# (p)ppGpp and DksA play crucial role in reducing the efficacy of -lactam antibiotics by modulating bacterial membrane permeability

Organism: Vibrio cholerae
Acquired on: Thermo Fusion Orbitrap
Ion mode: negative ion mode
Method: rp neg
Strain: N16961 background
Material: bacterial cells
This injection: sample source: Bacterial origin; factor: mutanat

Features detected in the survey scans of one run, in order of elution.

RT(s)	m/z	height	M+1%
812	468.8968	3.4e3	-
812	385.8800	3.3e3	-
812	212.9292	3.3e3	-
812	255.2330	2.3e3	-
814	139.0399	3.5e3	-
814	323.9280	3.0e3	-
814	510.8822	2.3e3	-
816	90.9931	1.6e4	-
816	141.0192	2.6e3	-
816	228.9033	2.3e3	-
817	116.0351	3.0e4	-
817	114.9896	8.0e3	-
817	365.8888	5.7e3	-
817	320.9039	4.7e3	-
817	222.9498	3.1e3	-
817	143.1076	2.7e3	-
817	160.8926	2.6e3	-
819	91.0544	4.2e3	-
819	215.0098	3.5e3	-
819	316.8747	3.5e3	-
819	125.0243	3.5e3	-
821	482.8998	3.9e3	-
821	127.0020	2.6e3	-
823	263.8558	3.3e3	-
823	174.8871	2.7e3	-
824	444.8896	3.6e3	-
824	194.9889	2.7e3	-
826	134.0471	2.8e4	-
826	208.9365	1.0e4	-
828	159.9862	3.8e3	-
828	172.9578	2.7e3	-
828	126.0307	2.7e3	-
831	387.8762	2.9e3	-
